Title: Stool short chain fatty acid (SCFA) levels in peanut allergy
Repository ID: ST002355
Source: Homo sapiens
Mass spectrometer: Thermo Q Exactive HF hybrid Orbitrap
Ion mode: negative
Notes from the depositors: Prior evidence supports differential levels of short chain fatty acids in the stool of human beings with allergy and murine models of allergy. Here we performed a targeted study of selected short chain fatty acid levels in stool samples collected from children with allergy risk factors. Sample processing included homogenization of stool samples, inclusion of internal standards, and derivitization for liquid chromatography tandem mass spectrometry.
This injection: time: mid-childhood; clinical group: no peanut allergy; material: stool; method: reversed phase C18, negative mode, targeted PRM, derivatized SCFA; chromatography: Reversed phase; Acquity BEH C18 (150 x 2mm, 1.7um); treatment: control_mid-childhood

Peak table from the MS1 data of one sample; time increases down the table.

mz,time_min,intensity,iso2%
180.9121,7.87,5.9e3,-
216.9371,7.87,4.9e3,-
223.0951,7.88,1.0e4,-
377.8444,7.88,6.4e3,-
356.1544,7.88,5.0e3,-
280.0943,7.88,2.3e4,-
343.0901,7.88,6.5e3,-
250.1027,7.89,5.9e3,-
207.9759,7.89,4.6e3,-
159.9786,7.89,1.7e4,-
264.9097,7.90,5.6e3,-
415.8674,7.90,5.5e3,-
237.9077,7.90,5.4e3,-
300.9196,7.90,5.2e3,-
460.8577,7.90,4.7e3,-
475.8606,7.90,4.6e3,-
235.9904,7.90,1.3e4,-
181.0158,7.90,1.1e4,-
350.0132,7.90,6.6e3,-
384.8757,7.90,5.6e3,-
271.9022,7.90,4.9e3,-
343.8676,7.90,1.3e4,-
202.1163,7.91,7.0e3,-
174.9965,7.91,2.2e4,-
277.9146,7.91,1.4e4,-
243.0108,7.91,6.7e3,-
207.9845,7.91,6.0e3,-
280.9386,7.91,5.5e3,-
421.8430,7.91,5.4e3,-
256.9374,7.91,4.9e3,-
182.9212,7.92,1.2e4,-
417.9258,7.92,8.4e3,-
414.8906,7.92,7.3e3,-
247.0839,7.92,5.4e3,-
288.9150,7.92,4.9e3,-
231.9556,7.92,4.6e3,-
330.8997,7.92,1.5e4,-
160.9348,7.92,6.0e3,-
242.0340,7.92,5.7e3,-
220.9128,7.92,5.4e3,-
355.8938,7.92,4.9e3,-
321.0668,7.93,1.6e4,-
338.0097,7.93,4.7e3,-
175.9927,7.93,7.1e3,-
318.8754,7.93,6.9e3,-
198.9223,7.93,5.5e3,-
209.8336,7.93,5.4e3,-
223.0916,7.94,1.4e4,-
400.0769,7.94,1.3e4,-
184.0246,7.94,1.2e4,-
324.0576,7.94,8.0e3,-
252.0127,7.94,4.8e3,-
322.0605,7.94,2.3e4,-
173.9958,7.94,1.9e4,-
266.9481,7.94,7.2e3,-
422.0591,7.94,6.1e3,-
180.0409,7.94,5.7e3,-
370.1163,7.94,4.7e3,-
266.1150,7.95,1.0e4,-
329.8390,7.95,6.3e3,-
194.9664,7.95,5.4e3,-
151.0393,7.95,4.9e3,-
316.1981,7.95,1.5e4,-
206.0068,7.95,8.5e3,-
324.9431,7.95,6.0e3,-
201.9058,7.95,5.9e3,-
165.9300,7.95,4.6e3,-
475.8605,7.96,5.3e3,-
158.0145,7.96,4.9e3,-
298.8879,7.96,4.7e3,-
398.8872,7.96,8.8e3,-
174.9146,7.97,2.4e4,-
489.8719,7.97,7.0e3,-
185.0814,7.97,1.8e4,-
220.0727,7.97,1.3e4,-
165.8937,7.97,8.0e3,-
207.8778,7.97,6.1e3,-
326.1882,7.97,5.8e3,-
384.8630,7.97,5.0e3,-
166.0137,7.97,4.8e3,-
420.8603,7.97,4.8e3,-
348.8597,7.97,4.7e3,-
287.9131,7.97,4.6e3,-
189.9207,7.98,8.9e3,-
323.9387,7.98,5.5e3,-
453.9274,7.98,5.1e3,-
199.8990,7.98,1.0e4,-
187.8732,7.98,4.9e3,-
438.8747,7.99,8.0e3,-
271.9022,7.99,5.3e3,-
249.9051,7.99,5.1e3,-
416.8476,7.99,4.9e3,-
196.0248,7.99,5.6e3,-
207.9759,7.99,5.4e3,-
298.1568,7.99,5.2e3,-
253.0696,7.99,4.9e3,-
237.9077,7.99,4.7e3,-
323.0793,8.00,2.5e4,-
186.9335,8.00,6.4e3,-
265.1483,8.00,4.8e3,-
